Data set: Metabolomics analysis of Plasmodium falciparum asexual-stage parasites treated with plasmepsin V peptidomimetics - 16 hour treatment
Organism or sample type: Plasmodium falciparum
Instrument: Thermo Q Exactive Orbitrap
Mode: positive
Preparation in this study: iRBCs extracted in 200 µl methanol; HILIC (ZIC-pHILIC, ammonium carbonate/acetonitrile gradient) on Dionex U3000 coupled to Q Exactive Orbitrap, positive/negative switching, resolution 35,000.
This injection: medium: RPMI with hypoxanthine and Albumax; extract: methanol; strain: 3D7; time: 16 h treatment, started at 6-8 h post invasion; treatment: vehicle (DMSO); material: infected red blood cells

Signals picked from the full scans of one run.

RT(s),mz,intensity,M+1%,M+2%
216,1036.758,1.1e5,-,-
216,719.459,1.0e5,-,-
216,725.511,9.1e4,-,-
216,95.167,9.1e4,-,-
216,848.540,8.6e4,-,-
216,239.138,7.7e4,-,-
216,791.483,6.6e4,-,-
216,717.443,5.3e4,-,-
217,909.543,3.9e5,53,26
217,808.508,3.4e5,53,-
217,90.394,3.2e5,-,-
217,92.949,2.4e5,-,-
217,1028.784,2.4e5,69,-
217,598.486,2.3e5,58,-
217,714.504,2.2e5,45,-
217,93.173,2.0e5,-,-
217,747.495,2.0e5,-,-
217,1032.817,2.0e5,55,-
217,876.556,1.7e5,54,-
217,90.279,1.5e5,-,-
217,1026.769,1.5e5,59,-
217,1052.782,1.5e5,-,-
217,876.473,1.3e5,-,-
217,931.525,1.3e5,66,-
217,820.512,1.2e5,-,-
217,1058.832,1.0e5,-,-
217,612.501,1.0e5,-,-
217,383.217,1.0e5,-,-
217,886.546,1.0e5,-,-
217,93.397,9.2e4,-,-
217,574.483,8.0e4,-,-
217,95.391,6.3e4,-,-
218,605.546,3.9e5,-,-
218,882.603,3.8e5,48,-
218,854.488,3.6e5,58,-
218,798.528,2.8e5,-,-
218,799.540,2.6e5,-,-
218,880.588,2.2e5,-,-
218,1002.769,1.8e5,83,-
218,782.494,1.6e5,-,-
218,93.060,1.3e5,-,-
218,90.058,1.2e5,-,-
218,695.461,1.2e5,-,-
218,801.552,1.1e5,-,-
218,93.284,1.1e5,-,-
218,87.616,1.1e5,-,-
218,918.479,1.1e5,-,-
218,626.518,1.0e5,-,-
218,87.951,6.3e4,-,-
218,203.133,5.0e4,-,-
218,95.615,4.4e4,-,-
218,87.613,4.1e4,-,-
219,603.532,3.7e5,35,-
219,690.505,3.3e5,40,-
219,887.559,2.8e5,57,-
219,863.557,2.6e5,45,-
219,601.517,2.2e5,-,-
219,884.534,2.0e5,-,-
219,902.572,1.7e5,-,-
219,1056.816,1.6e5,-,-
219,907.524,1.4e5,42,-
219,865.575,1.1e5,-,-
220,627.531,2.2e5,-,-
220,669.334,1.7e5,-,-
220,830.491,1.5e5,-,-
221,369.351,2.4e5,-,-
221,608.524,2.0e5,-,-
221,606.554,1.7e5,-,-
221,800.546,1.7e5,-,-
221,878.568,9.6e4,-,-
222,87.623,3.4e5,-,-
222,617.510,2.9e5,-,-
222,1194.813,2.5e5,-,-
222,584.524,2.3e5,-,-
222,656.524,2.1e5,-,-
222,87.511,2.0e5,-,-
222,645.542,1.8e5,-,-
223,586.539,3.5e5,-,-
223,339.289,3.3e5,-,-
223,684.554,3.1e5,-,-
223,643.526,2.5e5,-,-
223,697.364,2.4e5,-,-
223,647.458,2.3e5,-,-
223,725.394,2.2e5,-,-
223,610.182,2.0e5,-,-
223,641.511,2.0e5,-,-
223,626.569,1.9e5,-,-
224,663.453,3.5e5,-,-
224,933.778,3.4e5,91,-
224,313.274,2.4e5,-,-
224,630.618,2.3e5,-,-
224,90.177,2.2e5,-,-
224,89.953,1.6e5,-,-
224,445.367,9.4e4,-,-
225,430.375,3.1e5,-,-
225,89.618,2.3e5,-,-
225,536.165,1.2e5,-,-
225,92.957,9.4e4,-,-
226,828.548,2.9e5,-,-
226,620.595,2.8e5,-,-
226,86.727,1.6e5,-,-
226,618.515,1.3e5,-,-
227,721.553,1.9e5,-,-
227,89.730,1.2e5,-,-
228,90.178,3.2e5,-,-
229,90.290,1.6e5,-,-
229,86.066,1.2e5,-,-
229,85.170,9.9e4,-,-
230,805.553,3.9e5,-,-
230,447.382,1.8e5,-,-
231,90.408,2.6e5,-,-
231,86.727,2.0e5,-,-
232,190.144,3.8e5,-,-
232,770.609,2.6e5,-,-
233,799.602,1.9e5,-,-
235,765.524,4.0e5,-,-
235,627.497,3.9e5,-,-
235,184.066,3.0e5,-,-
235,641.962,1.3e5,-,-
235,189.892,1.3e5,-,-
236,279.159,3.2e5,-,-
236,730.530,3.0e5,-,-
236,618.690,2.9e5,-,-
236,646.620,2.8e5,-,-
237,87.287,3.5e5,-,-
238,644.497,3.8e5,-,-
238,768.597,3.8e5,-,-
238,641.107,3.6e5,-,-
239,87.735,3.7e5,-,-
239,780.362,3.6e5,-,-
239,660.687,3.0e5,-,-
239,747.091,2.9e5,-,-
239,656.131,2.2e5,-,-
239,785.503,1.6e5,-,-
240,89.842,2.8e5,-,-
240,128.949,1.2e5,-,-
241,90.409,3.8e5,-,-
241,700.773,3.8e5,-,-
241,702.441,3.6e5,-,-
241,796.577,3.3e5,-,-
241,646.295,2.7e5,-,-
241,820.538,2.6e5,-,-
242,796.499,3.4e5,-,-
242,621.948,3.4e5,-,-
242,802.124,3.4e5,-,-
242,184.075,2.5e5,-,-
243,876.543,3.2e5,-,-
243,666.638,2.9e5,-,-
244,651.633,3.9e5,-,-
244,744.356,3.9e5,-,-
244,654.612,3.7e5,-,-
244,707.043,3.7e5,128,-
244,360.323,3.0e5,-,-
244,780.235,2.7e5,-,-
244,675.924,2.5e5,-,-
245,665.863,3.8e5,127,-
245,818.509,3.2e5,-,-
245,631.845,3.1e5,-,-
245,651.188,2.7e5,-,-
245,769.480,2.6e5,-,-
245,788.533,2.0e5,-,-
246,739.352,3.9e5,-,-
246,686.095,3.3e5,-,-
246,681.095,2.9e5,-,-
246,841.022,2.8e5,-,-
246,640.404,3.9e5,-,-
246,644.678,3.8e5,-,-
246,623.494,3.5e5,-,-
246,87.511,3.3e5,-,-
246,774.482,3.1e5,-,-
246,857.530,2.6e5,-,-
247,715.116,3.6e5,-,-
247,664.598,3.4e5,-,-
247,310.310,2.9e5,-,-
247,692.524,2.3e5,-,-
248,791.243,4.0e5,-,-
248,719.785,3.9e5,116,-
248,641.104,3.4e5,-,-
248,706.941,3.0e5,-,-
248,650.109,2.9e5,-,-
248,757.972,2.9e5,-,-
248,659.013,2.6e5,-,-
248,800.671,2.5e5,-,-
248,336.325,2.3e5,-,-
248,774.538,1.3e5,-,-
249,734.460,3.6e5,-,-
249,758.223,3.0e5,-,-
249,814.622,2.7e5,-,-
249,741.840,2.0e5,-,-
249,795.612,1.3e5,-,-
250,680.927,3.8e5,100,-
250,709.889,3.6e5,127,-
250,650.012,3.6e5,-,-
250,651.743,2.9e5,-,-
250,702.439,2.4e5,-,-
250,614.489,2.4e5,-,-
251,656.079,3.7e5,-,-
251,754.137,3.5e5,-,-
251,754.248,3.3e5,-,-
251,741.464,2.9e5,-,-
